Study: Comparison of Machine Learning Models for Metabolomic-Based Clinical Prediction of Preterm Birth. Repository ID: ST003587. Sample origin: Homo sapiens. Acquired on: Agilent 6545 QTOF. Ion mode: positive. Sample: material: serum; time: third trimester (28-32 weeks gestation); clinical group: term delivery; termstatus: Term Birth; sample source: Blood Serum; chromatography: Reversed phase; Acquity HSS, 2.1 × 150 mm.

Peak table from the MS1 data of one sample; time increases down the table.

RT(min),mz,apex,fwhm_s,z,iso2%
6.67,609.380,5.4e3,9,1,-
6.67,369.141,2.8e3,4,1,-
6.67,281.135,1.6e3,6,-,-
6.68,241.176,1.3e3,4,-,-
6.68,231.098,1.3e3,5,-,-
6.69,311.145,1.2e3,8,-,-
6.69,366.224,8.9e2,4,-,-
6.70,653.406,4.9e3,8,-,-
6.70,315.263,2.0e3,3,1,-
6.70,294.195,9.7e2,3,-,-
6.70,96.960,9.4e2,77,-,-
6.70,313.161,4.0e3,5,1,-
6.70,360.211,2.4e3,10,2,-
6.70,257.135,9.8e2,6,-,-
6.71,285.166,2.2e3,7,1,-
6.72,654.409,1.3e3,9,1,-
6.72,248.129,1.0e3,5,-,-
6.72,271.114,3.2e3,6,1,-
6.72,375.233,2.9e3,6,1,-
6.72,183.101,1.6e3,13,-,-
6.73,123.080,1.4e3,20,-,-
6.73,356.278,7.9e2,4,-,-
6.74,697.432,2.7e3,9,1,-
6.74,295.150,4.7e3,5,-,-
6.75,382.725,1.2e3,8,-,-
6.75,142.976,9.1e2,47,-,-
6.75,347.158,7.9e2,5,-,-
6.75,238.143,7.9e2,7,-,-
6.75,301.161,1.3e3,6,-,-
6.76,101.950,1.4e3,65,-,-
6.76,741.458,1.3e3,9,1,-
6.77,269.171,1.2e3,4,-,-
6.78,237.145,3.8e3,5,-,-
6.78,247.129,2.7e3,6,-,-
6.78,382.223,3.5e3,8,1,-
6.78,323.182,2.6e3,5,-,-
6.78,419.259,1.5e3,8,1,-
6.78,406.218,1.0e3,9,-,-
6.79,261.109,2.8e3,4,1,-
6.79,128.951,1.7e3,90,-,-
6.79,227.125,1.3e3,4,-,-
6.79,404.237,2.9e3,10,2,-
6.79,158.153,1.2e3,5,-,-
6.80,237.109,3.3e3,9,-,-
6.80,329.192,2.5e3,7,-,-
6.80,91.546,9.2e2,3,-,-
6.80,208.132,9.2e2,7,-,-
6.80,251.124,1.9e3,9,1,-
6.80,112.059,9.5e2,4,-,-
6.80,142.122,8.8e2,4,-,-
6.81,200.104,9.0e2,3,-,-
6.82,267.120,6.1e3,4,1,-
6.82,178.123,1.2e3,4,-,-
6.82,426.751,1.2e3,8,2,-
6.82,210.147,7.9e2,7,-,-
6.83,249.145,3.7e3,4,1,-
6.83,217.081,2.3e3,3,-,-
6.83,231.098,1.4e3,5,-,-
6.83,277.104,1.0e3,5,-,-
6.84,426.250,2.6e3,9,-,-
6.84,126.548,2.3e3,4,-,-
6.84,155.106,1.7e3,4,-,-
6.84,234.110,1.1e3,4,-,-
6.84,345.187,1.0e3,6,-,-
6.84,212.128,8.9e2,4,-,-
6.84,294.167,1.2e3,4,-,-
6.84,292.189,9.9e2,6,-,-
6.85,184.590,9.5e2,4,-,-
6.85,448.263,2.2e3,9,2,-
6.85,164.077,1.8e3,4,-,-
6.85,281.098,9.2e2,4,-,-
6.85,177.089,9.1e2,5,-,-
6.85,463.285,8.2e2,7,1,-
6.86,271.189,1.9e3,3,1,-
6.86,289.200,1.6e3,3,-,-
6.86,373.218,1.2e3,8,-,-
6.87,470.276,1.8e3,8,2,-
6.88,277.140,2.5e3,7,1,-
6.88,492.289,1.5e3,8,-,-
6.88,315.177,1.0e3,5,-,-
6.89,205.120,1.5e3,7,-,-
6.89,242.175,6.5e3,3,1,-
6.89,389.213,1.4e3,7,1,-
6.90,301.197,2.6e3,7,1,-
6.90,263.161,2.9e3,4,-,-
6.90,369.141,2.9e3,4,1,-
6.90,337.124,8.4e2,4,-,-
6.91,262.141,2.1e3,4,-,-
6.91,349.161,1.5e3,5,1,-
6.91,219.097,1.4e3,5,-,-
6.91,295.069,1.4e3,4,-,-
6.91,514.302,9.8e2,8,-,-
6.92,230.174,2.2e3,5,1,-
6.92,238.145,2.2e3,4,-,-
6.92,202.120,1.2e3,4,-,-
6.92,215.164,8.4e2,3,-,-
6.92,125.096,4.5e3,4,1,-
6.92,195.138,3.9e3,6,1,-
6.92,157.122,3.6e3,3,1,-
6.92,112.036,2.5e3,4,-,-
6.92,153.091,2.3e3,3,-,-
6.92,203.127,2.3e3,4,-,-
6.92,142.056,2.0e3,4,-,-
6.92,287.080,1.6e3,4,-,-
6.92,367.171,1.3e3,6,-,-
6.92,355.171,1.1e3,5,-,-
6.92,180.138,8.4e2,4,-,-
6.92,199.098,7.9e2,3,-,-
6.93,443.194,4.8e3,3,1,-
6.93,271.151,2.7e3,4,1,-
6.93,107.086,2.0e3,4,-,-
6.93,302.044,1.6e3,4,1,-
6.93,471.193,1.2e3,3,-,-
6.93,298.073,1.1e3,4,-,-
6.93,91.054,1.1e3,5,-,-
6.93,212.019,8.0e2,4,-,-
6.94,135.080,2.8e3,4,-,-
6.94,282.100,2.1e3,4,-,-
6.94,490.273,1.2e3,2,1,-
6.94,465.175,8.9e2,3,-,-
6.94,132.549,3.8e3,4,-,-
6.94,198.185,2.3e3,3,-,-
6.94,288.154,2.2e3,3,-,-
6.94,180.174,1.1e3,3,-,-
6.94,162.086,9.6e2,4,-,-
6.94,194.119,9.4e2,11,-,-
6.95,209.117,5.5e3,4,1,-
6.95,223.094,3.1e3,4,1,-
6.95,241.119,2.1e3,3,1,-
6.95,439.192,1.7e3,4,1,-
6.95,433.239,1.0e3,8,2,-
6.96,251.161,4.7e3,12,-,-
6.96,339.176,2.9e3,4,1,-
6.96,423.197,4.4e3,4,1,-
6.97,163.038,3.0e3,4,1,-
6.97,217.046,1.9e3,4,-,-
6.97,158.153,1.4e3,4,-,-
6.97,270.962,1.0e3,3,-,-
6.97,279.038,2.9e3,4,1,-
6.97,355.208,1.4e3,4,-,-
6.97,255.158,1.1e3,9,-,-
6.98,292.152,2.3e3,4,-,-
6.98,331.208,1.2e3,4,-,-
6.98,316.247,1.2e3,3,-,-
6.98,277.134,1.1e3,3,-,-
6.98,283.114,9.5e2,6,-,-
6.98,268.965,9.5e2,4,-,-
6.99,193.120,4.4e3,7,-,-
6.99,252.160,1.4e3,6,-,-
7.00,263.134,2.7e3,3,1,-
7.00,324.213,1.7e3,3,1,-
7.00,372.216,1.0e3,3,-,-
7.00,359.202,8.8e2,9,-,-
7.01,337.161,6.4e3,4,1,-
7.01,265.104,4.7e3,4,1,-
7.02,209.152,8.4e2,9,-,-
7.04,253.140,3.4e3,5,1,-
7.04,169.086,1.0e3,13,-,-
7.04,186.148,3.4e3,4,1,-
7.04,337.197,1.4e3,5,-,-
7.05,173.165,1.9e3,4,-,-
7.05,448.294,1.4e3,8,-,-
7.05,233.162,8.4e2,3,-,-
7.05,483.255,2.5e3,4,1,-
7.05,186.956,1.1e3,61,-,-
7.05,263.129,9.7e2,1,1,-
7.06,491.317,1.3e3,9,-,-
7.06,233.114,4.7e3,4,1,-
7.06,265.140,2.4e3,14,-,-
7.06,580.372,8.6e2,10,-,-
7.06,237.164,8.1e2,6,-,-
7.07,535.343,2.0e3,9,-,-
7.07,381.187,1.6e3,6,-,-
7.07,119.085,1.4e3,4,-,-
7.07,325.125,1.3e3,5,-,-
7.07,151.075,1.1e3,4,-,-
7.08,292.152,3.3e3,4,-,-
7.08,236.065,1.1e3,4,-,-
7.08,195.039,8.1e2,3,-,-
7.08,246.021,8.0e2,3,-,-
7.09,236.161,5.2e3,8,-,-
7.09,221.114,3.2e3,5,1,-
7.09,230.048,2.4e3,4,1,-
7.09,133.065,2.2e3,4,-,-
7.09,245.114,1.7e3,4,-,-
7.09,421.181,1.5e3,3,-,-
7.09,235.027,1.5e3,4,-,-
7.09,291.018,1.4e3,4,-,-
7.09,276.053,9.1e2,4,-,-
7.09,189.022,2.3e3,4,-,-
7.09,223.130,2.1e3,4,-,-
7.09,244.040,1.4e3,4,-,-
7.09,668.425,1.1e3,10,-,-
7.09,331.150,1.0e3,5,-,-
7.09,107.966,8.5e2,13,-,-
7.10,623.396,3.5e3,9,1,-
7.10,579.369,2.8e3,9,-,-
7.10,253.104,2.7e3,4,1,-
7.10,291.119,1.2e3,4,-,-
7.11,182.154,8.5e2,4,-,-
